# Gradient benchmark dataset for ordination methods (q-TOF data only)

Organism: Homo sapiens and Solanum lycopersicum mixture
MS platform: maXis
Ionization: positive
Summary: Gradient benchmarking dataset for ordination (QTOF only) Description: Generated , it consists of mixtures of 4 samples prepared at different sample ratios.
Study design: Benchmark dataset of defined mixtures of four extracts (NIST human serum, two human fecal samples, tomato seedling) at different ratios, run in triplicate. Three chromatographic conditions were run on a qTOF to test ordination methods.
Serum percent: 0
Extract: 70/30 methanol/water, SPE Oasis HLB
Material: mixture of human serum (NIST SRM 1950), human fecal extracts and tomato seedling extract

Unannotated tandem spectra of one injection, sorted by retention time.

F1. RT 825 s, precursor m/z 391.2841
94.0762/0.04
111.0202/0.04
138.0889/0.04
147.0788/0.04
149.0232/1.00
150.0311/0.10
191.0018/0.05
207.0628/0.05
223.0668/0.05
289.1339/0.06
290.1473/0.05
296.3185/0.04
307.1636/0.09
317.1786/0.14
334.1776/0.05
335.1849/0.07
353.1956/0.05

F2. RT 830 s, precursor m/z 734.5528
134.9834/0.06
135.1185/0.08
147.1172/0.05
158.0798/0.14
201.1637/0.08
211.1486/0.05
215.1770/0.15
216.1824/0.05
229.1599/0.06
243.1751/0.07
278.1722/0.08
292.1918/0.05
304.1906/0.09
304.2656/0.05
311.2754/0.05
321.2561/0.13
339.2681/0.35
340.2721/0.09
414.3018/1.00
415.3018/0.31
416.3055/0.07
734.5473/0.32

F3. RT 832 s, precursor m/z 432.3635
135.0795/0.05
137.0626/0.02
150.0678/0.04
151.0758/0.23
152.0843/0.09
161.0961/0.02
163.1128/0.06
164.0827/0.25
173.0929/0.02
176.0856/0.03
177.0921/0.02
189.0936/0.14
190.0979/0.02
191.1065/1.00
192.1102/0.09
203.0873/0.02
203.1060/0.03
205.1262/0.03
217.1201/0.03
281.2850/0.02
295.3004/0.02
415.3545/0.02

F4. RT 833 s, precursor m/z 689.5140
107.0876/0.03
121.1013/0.06
135.0767/0.03
151.0347/0.03
153.9973/0.03
188.9696/0.03
196.0632/0.03
202.2433/0.03
219.0932/0.03
263.2260/0.05
289.0281/0.03
313.2793/0.03
333.2175/0.03
336.2438/0.03
378.2773/0.03
409.2536/0.03
431.3147/0.03
475.2251/0.03
574.4995/0.09
575.4940/0.03
687.4432/0.03
689.5208/1.00

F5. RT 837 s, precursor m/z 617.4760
177.0553/0.08
287.9445/0.07
289.9455/0.07
331.9511/0.08
333.9496/0.09
335.2201/0.29
337.2392/0.07
339.2524/0.21
340.2561/0.06
351.9596/0.09
393.9731/0.12
411.9762/0.07
413.9792/0.10
415.9720/0.11
455.9891/0.20
475.9917/0.09
477.9915/0.24
540.0094/0.69
558.0211/0.18
561.2851/0.13
615.4604/0.06
617.4784/1.00

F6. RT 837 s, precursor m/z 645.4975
111.0465/0.05
125.0761/0.04
149.1397/0.04
191.1849/0.04
193.0903/0.05
213.1049/0.04
249.1403/0.05
255.1463/0.04
267.2262/0.04
277.1933/0.05
283.1707/0.04
291.1943/0.04
293.2312/0.04
318.1982/0.04
335.1813/0.13
363.2224/0.05
391.2032/0.07
519.3850/0.06
525.4590/0.04
532.3945/0.06
643.4529/0.08
645.4887/1.00

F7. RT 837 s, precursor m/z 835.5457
147.1140/0.05
176.0627/0.05
184.0744/0.07
185.0793/0.05
238.2531/0.07
239.2355/0.12
256.2746/0.09
263.2352/0.07
313.2707/0.12
337.2255/0.05
339.2880/0.36
342.3009/0.05
398.3210/0.07
575.5033/1.00
576.5068/0.31
577.4636/0.05
577.5128/0.11
578.0113/0.06
656.5006/0.06
674.5086/0.11
833.6235/0.17
835.5493/0.08

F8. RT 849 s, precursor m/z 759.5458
123.1151/0.06
135.1221/0.09
184.0737/1.00
185.0776/0.11
229.1441/0.06
237.1151/0.06
243.2147/0.07
262.2522/0.36
263.2404/0.09
275.2427/0.07
317.2509/0.07
335.2686/0.12
337.2709/0.12
491.3769/0.07
531.4072/0.08
532.4169/0.07
557.3827/0.06
596.2834/0.06
613.4438/0.06
756.5640/0.07
757.5549/0.09
759.5435/0.08

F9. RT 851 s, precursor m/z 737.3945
184.0664/0.04
275.1965/0.03
286.0279/0.22
288.0277/0.06
303.1952/0.04
318.0498/0.11
319.0632/0.04
320.0503/0.04
342.2142/0.04
342.2769/1.00
343.2816/0.23
344.2882/0.05
346.0852/0.09
347.0906/0.04
623.4771/0.03
627.4617/0.17
628.4650/0.05
705.3746/0.27
706.3642/0.14
707.3572/0.12
708.3522/0.04
735.4915/0.04

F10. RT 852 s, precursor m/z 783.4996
119.0861/0.05
120.0748/0.03
123.1187/0.03
146.9855/0.03
171.1135/0.03
173.1344/0.04
184.0725/1.00
185.0789/0.04
203.0465/0.04
231.1321/0.03
245.2367/0.03
247.1718/0.03
313.2883/0.03
341.3168/0.03
362.3102/0.03
489.2413/0.03
505.2771/0.11
506.2897/0.04
519.2905/0.08
524.5057/0.03
655.4423/0.03
783.5082/0.40

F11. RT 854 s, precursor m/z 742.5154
148.9953/0.12
250.2557/0.11
262.2545/1.00
263.2614/0.27
280.2609/0.09
354.1810/0.12
355.1933/0.15
359.2073/0.11
414.2128/0.23
426.2254/0.11
516.4836/0.15
518.4984/0.09
534.4951/0.21
573.4738/0.16
608.4115/0.12
627.4653/0.21
628.4682/0.20
629.4752/0.10
696.5416/0.10
739.5326/0.37
740.4459/0.10
740.5112/0.10

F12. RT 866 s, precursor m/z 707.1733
134.9824/0.08
223.0621/0.09
224.0628/0.05
225.0569/0.06
285.0077/0.06
286.0114/0.05
287.0082/0.06
299.0635/0.08
300.0600/0.05
301.0599/0.08
355.0702/0.10
356.0704/0.10
357.0686/0.15
358.0674/0.05
359.0301/0.04
360.0266/0.07
361.0269/0.08
362.0242/0.04
593.4583/0.03
595.4717/0.11
596.4789/0.04
707.1671/1.00
